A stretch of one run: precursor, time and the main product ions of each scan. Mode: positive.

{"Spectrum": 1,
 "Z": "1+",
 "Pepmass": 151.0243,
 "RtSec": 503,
 "peakList": {"81.0703": 313, "95.0859": 445, "107.0861": 773, "124.1528": 264, "128.0194": 516, "133.1015": 482, "147.9179": 285, "151.0240": 999}}

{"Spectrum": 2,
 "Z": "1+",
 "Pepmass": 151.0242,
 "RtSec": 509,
 "peakList": {"93.0545": 243, "93.0706": 222, "95.0862": 271, "105.0704": 359, "107.0007": 219, "107.0859": 793, "109.0646": 234, "123.0807": 252, "128.0190": 277, "146.0292": 222, "151.0244": 999}}

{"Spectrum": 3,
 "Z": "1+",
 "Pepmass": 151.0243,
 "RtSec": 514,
 "peakList": {"81.0705": 228, "93.0694": 218, "109.0648": 288, "128.0196": 403, "139.0675": 206, "151.0241": 999}}

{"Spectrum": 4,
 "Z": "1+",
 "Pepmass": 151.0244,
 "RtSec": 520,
 "peakList": {"81.0706": 334, "100.0251": 217, "109.0652": 351, "109.1021": 205, "123.0808": 344, "128.0195": 306, "151.0242": 999}}

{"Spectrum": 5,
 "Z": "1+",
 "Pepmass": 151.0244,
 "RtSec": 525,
 "peakList": {"93.0541": 270, "95.0856": 460, "105.0042": 321, "109.0648": 439, "128.0188": 279, "151.0242": 999}}

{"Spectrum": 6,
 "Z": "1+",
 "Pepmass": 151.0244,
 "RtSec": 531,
 "peakList": {"81.0704": 462, "82.8871": 285, "95.0496": 285, "95.0860": 601, "107.0863": 329, "109.0651": 600, "123.0808": 405, "128.0198": 536, "148.1379": 315, "151.0250": 999}}

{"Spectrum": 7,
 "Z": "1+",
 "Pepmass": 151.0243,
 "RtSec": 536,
 "peakList": {"73.0667": 215, "81.0704": 239, "95.0862": 374, "100.0239": 189, "108.0621": 210, "109.0649": 258, "109.1021": 232, "123.0804": 279, "128.0200": 337, "136.8887": 186, "151.0244": 999}}

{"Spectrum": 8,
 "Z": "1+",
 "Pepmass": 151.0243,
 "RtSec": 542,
 "peakList": {"70.9328": 200, "75.0268": 237, "81.0703": 401, "91.1003": 198, "95.0861": 261, "100.0248": 271, "109.0652": 424, "109.1014": 345, "123.0806": 364, "128.0196": 235, "151.0240": 999}}

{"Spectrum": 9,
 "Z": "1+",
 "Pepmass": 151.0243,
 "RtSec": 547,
 "peakList": {"67.0552": 404, "81.0704": 334, "95.0864": 567, "109.0652": 419, "109.1015": 440, "120.0268": 239, "123.0806": 396, "128.0200": 425, "151.0249": 999}}

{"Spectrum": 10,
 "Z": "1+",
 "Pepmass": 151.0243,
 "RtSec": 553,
 "peakList": {"67.0546": 221, "81.0703": 507, "82.0736": 249, "93.0703": 256, "95.0855": 610, "105.0700": 231, "107.0857": 337, "109.0650": 404, "123.1171": 308, "128.0193": 342, "151.0240": 999}}

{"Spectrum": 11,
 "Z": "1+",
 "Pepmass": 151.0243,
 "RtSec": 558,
 "peakList": {"67.0547": 405, "81.0703": 872, "95.0863": 432, "100.0249": 281, "105.0703": 399, "109.0655": 390, "114.9975": 286, "118.0348": 344, "151.0247": 999}}

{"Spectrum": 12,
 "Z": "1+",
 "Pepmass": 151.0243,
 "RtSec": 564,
 "peakList": {"67.0548": 436, "81.0704": 539, "95.0490": 239, "95.0860": 569, "105.0707": 299, "109.1012": 502, "111.9327": 288, "123.0805": 331, "151.0240": 999}}

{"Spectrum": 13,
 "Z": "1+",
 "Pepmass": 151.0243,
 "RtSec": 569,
 "peakList": {"81.0707": 372, "95.0862": 271, "107.0858": 269, "123.0805": 330, "128.0197": 266, "151.0244": 999}}

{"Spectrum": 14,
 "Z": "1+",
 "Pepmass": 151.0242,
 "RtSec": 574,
 "peakList": {"53.0245": 276, "67.0549": 536, "79.0549": 277, "81.0704": 788, "95.0859": 932, "109.0649": 360, "109.1015": 412, "123.0809": 249, "128.0191": 334, "137.9713": 246, "143.9420": 284, "151.0240": 999}}

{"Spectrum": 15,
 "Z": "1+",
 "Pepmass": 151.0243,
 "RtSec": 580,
 "peakList": {"67.0548": 453, "69.8962": 233, "81.0706": 306, "95.0858": 758, "109.0649": 364, "109.1014": 384, "128.0194": 474, "151.0244": 999}}

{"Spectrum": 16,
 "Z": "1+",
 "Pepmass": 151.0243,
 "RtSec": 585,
 "peakList": {"79.0868": 249, "81.0706": 434, "85.9707": 245, "91.0571": 333, "93.0547": 333, "93.0702": 362, "95.0859": 520, "109.0652": 578, "109.1017": 494, "128.0198": 496, "147.9901": 280, "151.0248": 999}}

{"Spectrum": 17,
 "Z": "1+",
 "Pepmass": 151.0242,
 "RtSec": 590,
 "peakList": {"67.0545": 237, "81.0703": 381, "87.0284": 210, "95.0858": 501, "105.0699": 305, "107.0854": 321, "109.0652": 425, "123.0801": 262, "128.0197": 423, "151.0241": 999}}

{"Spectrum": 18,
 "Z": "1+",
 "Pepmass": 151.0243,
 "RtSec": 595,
 "peakList": {"66.9464": 284, "81.0703": 326, "85.0974": 254, "95.0859": 426, "105.0703": 315, "107.0863": 284, "109.0650": 628, "109.1012": 480, "128.0192": 738, "135.0189": 280, "151.0240": 999}}

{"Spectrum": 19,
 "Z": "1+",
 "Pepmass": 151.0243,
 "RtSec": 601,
 "peakList": {"60.9752": 288, "95.0861": 659, "109.0650": 728, "109.1015": 561, "151.0241": 999}}

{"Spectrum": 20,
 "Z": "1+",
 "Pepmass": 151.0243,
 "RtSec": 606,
 "peakList": {"67.0547": 369, "71.9901": 292, "77.8722": 306, "81.0704": 483, "95.0493": 553, "95.0853": 346, "100.0245": 594, "107.0862": 391, "109.0647": 519, "123.0806": 455, "128.0193": 839, "151.0247": 999}}

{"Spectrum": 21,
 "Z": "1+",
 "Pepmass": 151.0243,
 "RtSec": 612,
 "peakList": {"95.0859": 462, "107.0857": 293, "109.0655": 538, "123.0808": 356, "128.0195": 803, "133.1025": 401, "151.0239": 999}}

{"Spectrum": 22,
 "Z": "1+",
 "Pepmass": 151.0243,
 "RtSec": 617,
 "peakList": {"67.0548": 225, "78.8720": 195, "81.0704": 301, "95.0858": 521, "111.1403": 192, "112.1013": 222, "123.0804": 324, "146.0299": 220, "151.0250": 999}}

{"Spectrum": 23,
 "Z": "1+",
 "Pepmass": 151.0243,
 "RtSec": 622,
 "peakList": {"81.0704": 370, "95.0861": 693, "109.1016": 432, "128.0189": 435, "133.1030": 419, "151.0250": 999}}

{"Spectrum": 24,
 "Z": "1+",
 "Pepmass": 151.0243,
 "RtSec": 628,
 "peakList": {"79.8730": 257, "81.0703": 472, "95.0857": 313, "105.0703": 400, "109.0650": 477, "128.0192": 491, "151.0244": 999}}

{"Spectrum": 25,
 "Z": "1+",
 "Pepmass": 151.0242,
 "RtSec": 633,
 "peakList": {"66.0572": 269, "72.0135": 301, "81.0701": 447, "88.0831": 339, "88.9153": 284, "89.0055": 321, "91.0544": 428, "95.0860": 554, "100.0245": 355, "104.0688": 291, "105.0698": 341, "107.0859": 453, "109.1015": 582, "123.0807": 433, "128.0191": 562, "151.0243": 999}}

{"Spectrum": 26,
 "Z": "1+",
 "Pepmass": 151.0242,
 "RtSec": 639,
 "peakList": {"81.0702": 733, "95.0856": 999, "105.0700": 504, "107.0862": 354, "109.0647": 447, "123.0806": 557, "140.9238": 381, "151.0239": 986}}

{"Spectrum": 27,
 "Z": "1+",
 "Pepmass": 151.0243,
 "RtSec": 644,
 "peakList": {"67.0548": 589, "80.9822": 366, "81.0702": 890, "89.9423": 467, "95.0859": 981, "105.0699": 500, "109.0652": 509, "109.1013": 459, "123.0806": 501, "128.0196": 670, "133.1010": 477, "146.0294": 358, "151.0243": 999}}

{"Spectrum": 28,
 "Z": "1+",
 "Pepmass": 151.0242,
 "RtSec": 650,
 "peakList": {"55.0725": 268, "66.9715": 287, "67.0551": 678, "81.0704": 893, "91.0547": 409, "95.0860": 795, "100.0243": 327, "105.0705": 442, "107.0863": 365, "109.0654": 607, "109.1016": 332, "116.8879": 352, "123.0810": 568, "133.1030": 361, "151.0246": 999}}

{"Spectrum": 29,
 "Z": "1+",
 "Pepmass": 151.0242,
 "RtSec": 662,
 "peakList": {"67.0550": 597, "81.0701": 382, "86.9929": 335, "93.0701": 483, "95.0859": 999, "100.0246": 358, "107.0862": 399, "109.0652": 462, "133.1020": 560, "149.0690": 377, "151.0241": 845}}

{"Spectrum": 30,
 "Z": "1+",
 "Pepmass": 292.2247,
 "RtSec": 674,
 "peakList": {"63.7986": 48, "73.5705": 57, "155.7385": 54, "171.4577": 60, "191.1434": 75, "192.1467": 123, "292.2249": 999}}

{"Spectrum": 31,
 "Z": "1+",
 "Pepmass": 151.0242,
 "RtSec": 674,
 "peakList": {"53.8917": 295, "67.0547": 979, "76.9764": 280, "81.0703": 964, "86.9928": 277, "89.9007": 325, "91.0544": 730, "95.0499": 272, "95.0857": 999, "105.0702": 377, "109.0648": 764, "109.1013": 546, "123.0806": 544, "128.0191": 492, "133.1017": 881, "151.0241": 832}}

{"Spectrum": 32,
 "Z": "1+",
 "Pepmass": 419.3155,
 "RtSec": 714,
 "peakList": {"57.0706": 498, "71.0861": 999, "85.1017": 450, "149.0235": 794}}

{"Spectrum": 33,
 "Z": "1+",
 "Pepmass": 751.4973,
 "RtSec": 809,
 "peakList": {"57.0707": 35, "61.0295": 37, "73.0290": 59, "91.0394": 39, "97.0291": 42, "291.1922": 53, "456.1260": 41, "483.2918": 110, "497.3103": 104, "509.2760": 73, "751.4987": 999}}

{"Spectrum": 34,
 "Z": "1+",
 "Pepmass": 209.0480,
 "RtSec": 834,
 "peakList": {"54.9086": 352, "69.0708": 312, "191.1785": 459, "194.1085": 393, "209.0491": 999}}

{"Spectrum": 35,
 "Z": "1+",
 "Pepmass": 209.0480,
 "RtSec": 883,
 "peakList": {"80.9122": 377, "209.0485": 999}}

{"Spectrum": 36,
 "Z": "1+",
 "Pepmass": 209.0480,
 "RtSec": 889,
 "peakList": {"75.0976": 204, "82.0082": 215, "155.8721": 225, "209.0469": 999}}

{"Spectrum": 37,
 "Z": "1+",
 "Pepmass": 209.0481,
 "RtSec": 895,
 "peakList": {"69.0707": 211, "142.9287": 230, "171.7858": 259, "209.0487": 999}}

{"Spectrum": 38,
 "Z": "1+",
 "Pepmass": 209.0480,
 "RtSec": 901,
 "peakList": {"75.0006": 462, "95.0864": 437, "207.0318": 766, "209.0468": 999}}

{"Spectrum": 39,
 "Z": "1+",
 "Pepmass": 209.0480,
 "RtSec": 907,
 "peakList": {"91.0575": 394, "209.0475": 999}}

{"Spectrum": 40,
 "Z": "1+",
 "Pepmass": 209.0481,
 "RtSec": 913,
 "peakList": {"207.0309": 247, "209.0463": 999}}

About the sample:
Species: Synechococcus elongatus PCC 6301
Acquired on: Q Exactive HF
Extract: 80% methanol
Material: cell pellet
Setting: shaking flask culture
Data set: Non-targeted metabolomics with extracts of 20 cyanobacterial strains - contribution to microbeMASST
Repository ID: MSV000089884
